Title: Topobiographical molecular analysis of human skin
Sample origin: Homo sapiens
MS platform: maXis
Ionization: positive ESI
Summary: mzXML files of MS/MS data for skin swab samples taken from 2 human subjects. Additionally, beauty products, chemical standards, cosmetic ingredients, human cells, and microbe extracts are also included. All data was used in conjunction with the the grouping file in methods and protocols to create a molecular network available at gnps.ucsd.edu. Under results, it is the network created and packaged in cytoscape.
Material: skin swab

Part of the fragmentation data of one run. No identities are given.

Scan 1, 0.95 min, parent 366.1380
mz,intensity
136.0774,23
143.0717,20
167.0689,20
181.0708,23
183.1016,24
188.0697,51
205.0957,31
209.0737,20
212.0828,23
233.0799,20
243.0960,27
264.0824,20
271.8705,20
366.1414,100

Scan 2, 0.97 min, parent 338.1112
mz,intensity
124.0254,23
144.0818,20
168.1036,26
188.0677,44
205.0941,32
248.0936,23
338.1068,100

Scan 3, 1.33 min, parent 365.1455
mz,intensity
183.0721,84
189.0763,100
205.0908,96
243.0975,60
252.0835,76

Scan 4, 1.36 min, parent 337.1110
mz,intensity
173.1574,55
177.0457,58
183.0952,50
223.1092,100
227.9550,63
250.9611,61
257.1372,50
271.1073,53
313.9444,58
317.2822,74
319.2791,53
321.8813,53
335.1270,55
335.1618,82

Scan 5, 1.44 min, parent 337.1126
mz,intensity
116.0712,74
166.0914,69
179.0673,100
199.0883,71
224.0219,71
313.9304,71
319.1726,74
335.1349,40

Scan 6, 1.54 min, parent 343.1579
mz,intensity
105.0322,27
110.0718,7
156.0673,9
163.0755,100
164.0833,8
183.0989,7
184.0984,8
227.0864,5
227.1301,8
270.1652,8
327.0792,11
328.0972,6
341.1885,8
341.2701,7

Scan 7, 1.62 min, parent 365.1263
mz,intensity
103.0559,95
110.0699,91
217.1304,95
231.0907,95
244.1111,100
268.9709,100

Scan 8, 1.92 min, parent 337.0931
mz,intensity
105.0330,34
141.0598,34
151.0001,31
167.0561,45
171.1097,32
192.0349,32
221.0086,32
223.0972,55
251.0492,32
287.1593,34
324.9991,31
328.1357,31
335.1660,100
335.2252,31

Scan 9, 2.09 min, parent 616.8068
mz,intensity
175.1213,11
184.0742,11
241.0914,11
280.1078,12
310.1408,8
354.1768,13
373.1537,11
392.1967,8
452.1478,9
577.2498,9
607.7994,9
609.0598,9
614.2864,20
616.8041,100

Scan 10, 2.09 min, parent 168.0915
mz,intensity
93.0712,8
112.0427,11
117.0920,12
121.0500,9
121.9770,8
125.0660,8
127.0393,8
131.1062,22
133.0608,8
149.1167,100
150.1184,23
157.0924,8
159.0872,9
168.0900,97

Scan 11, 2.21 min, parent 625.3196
mz,intensity
110.0727,7
113.0685,6
177.1039,7
199.1808,7
217.0570,6
245.1152,7
257.0160,7
329.1197,8
366.1342,7
367.1244,7
441.1812,7
536.5090,7
542.6652,7
625.3123,100

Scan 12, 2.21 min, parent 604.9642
mz,intensity
145.0605,73
227.1155,91
251.1186,73
271.1184,77
280.1290,70
287.1156,70
328.1553,100
365.1302,80
366.1346,70
494.7395,80
512.2488,66
559.2618,66
586.7972,98
589.2874,89

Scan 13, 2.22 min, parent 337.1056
mz,intensity
94.0327,11
111.0942,10
138.1050,10
152.1506,11
171.1062,13
185.0817,10
205.0759,13
257.1659,10
261.7292,10
292.0823,11
307.1196,10
315.0621,11
319.1086,11
337.1043,100

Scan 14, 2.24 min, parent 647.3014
mz,intensity
129.1048,8
222.1037,9
237.1044,8
247.0990,8
262.1444,8
263.0594,9
306.1440,8
337.1053,13
360.1600,9
372.1625,9
443.1086,8
630.2879,9
640.2886,8
647.2939,100

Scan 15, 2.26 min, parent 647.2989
mz,intensity
119.0482,9
255.1074,10
266.0865,9
324.1506,9
335.1201,9
337.1018,24
346.0890,9
356.1192,9
365.1298,18
430.2010,10
545.2439,11
559.2555,10
629.2788,14
647.2975,100

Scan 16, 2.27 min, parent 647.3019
mz,intensity
110.0740,9
120.0803,8
136.0775,8
185.0872,8
205.0827,8
249.0529,7
337.1054,14
365.1386,8
365.6631,9
405.7141,8
432.1605,13
621.9832,9
625.3098,9
647.2980,100

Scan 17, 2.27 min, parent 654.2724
mz,intensity
198.0473,11
209.0402,20
211.0577,13
239.0505,22
257.0607,12
267.0341,13
267.0758,14
295.0694,12
337.0993,12
405.1364,11
630.3212,13
651.9574,13
652.2739,17
654.2654,100

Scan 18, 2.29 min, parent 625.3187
mz,intensity
197.0848,8
260.1171,12
283.1496,9
300.1769,7
365.1327,14
407.1805,12
481.2739,6
491.2527,11
508.2665,8
509.2438,7
533.5842,7
534.0711,7
589.2791,8
625.3141,100

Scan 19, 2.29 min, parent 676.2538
mz,intensity
107.0866,10
125.0683,8
146.9502,10
237.9868,9
251.1564,11
279.0343,20
322.0418,9
337.1016,9
365.1336,16
394.1759,9
474.1777,9
578.0193,11
674.2595,14
676.2535,100

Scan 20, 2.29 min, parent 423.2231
mz,intensity
173.0894,7
183.0748,10
241.0978,8
257.2520,7
291.0876,7
292.0857,8
315.1256,8
320.7088,9
333.9198,8
353.2022,9
371.2463,8
374.2018,8
418.9067,7
423.2203,100

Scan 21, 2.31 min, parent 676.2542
mz,intensity
117.0672,11
257.0161,13
264.0278,16
277.0203,18
307.0334,12
317.0096,12
329.0367,10
337.1045,17
361.0471,12
365.1331,17
413.1282,13
533.9792,12
674.2407,12
676.2536,100

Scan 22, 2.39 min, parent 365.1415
mz,intensity
117.0581,9
123.0444,6
132.1032,9
159.0924,6
169.9260,7
181.0603,8
243.0995,8
251.0818,7
293.8181,7
351.1345,9
362.2455,8
363.1585,9
363.2443,8
365.1364,100

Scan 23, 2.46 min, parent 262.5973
mz,intensity
105.0680,25
116.0691,42
131.0867,27
141.0977,26
143.0076,30
145.0979,26
161.0972,27
185.0926,28
193.0814,42
201.1273,30
251.0826,100
252.0797,26
260.0466,26
260.0909,28

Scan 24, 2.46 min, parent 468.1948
mz,intensity
123.0488,14
129.1059,12
224.1022,13
283.1518,16
306.0927,12
327.1246,11
365.2070,12
383.0977,13
408.2048,13
435.7069,14
447.0933,11
463.1552,11
463.9000,12
468.1936,100

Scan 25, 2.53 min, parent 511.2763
mz,intensity
137.0578,4
186.9744,3
252.1340,3
268.1299,3
268.1657,3
363.1125,4
365.1354,6
408.1642,3
432.2317,3
438.2543,3
491.3023,3
496.7047,3
508.6821,4
511.2725,100

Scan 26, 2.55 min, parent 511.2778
mz,intensity
104.0491,7
147.1020,8
167.0638,7
168.0752,7
181.0467,8
265.1544,7
267.1639,16
268.1117,10
316.1192,10
378.1657,7
414.9565,7
441.2311,8
509.2922,11
511.2725,100

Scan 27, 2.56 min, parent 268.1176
mz,intensity
107.0866,10
111.0816,8
121.0659,9
157.0906,8
173.0815,8
203.1354,9
209.0834,10
213.1133,9
214.1269,10
231.1232,28
249.1410,18
250.1495,8
266.1407,19
268.1161,100

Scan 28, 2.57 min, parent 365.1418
mz,intensity
116.9919,21
139.0552,22
196.0868,20
197.0820,23
211.1285,24
215.0697,20
231.1691,22
234.1230,100
235.1248,28
278.1050,24
287.1998,26
293.0787,24
346.6936,22
363.1934,31

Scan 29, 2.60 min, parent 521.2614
mz,intensity
167.1023,8
217.1038,8
265.0946,8
291.1367,8
337.1061,16
408.7068,8
424.7089,7
445.8663,7
460.7362,8
484.8919,8
507.4991,9
512.9195,11
518.9236,9
521.2569,100

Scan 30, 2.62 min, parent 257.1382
mz,intensity
111.0822,6
137.0602,5
139.1114,4
145.1290,5
160.0402,10
163.1552,4
173.0762,5
195.0913,5
199.0948,6
208.7805,5
235.0789,9
237.0779,7
239.1313,7
257.1372,100
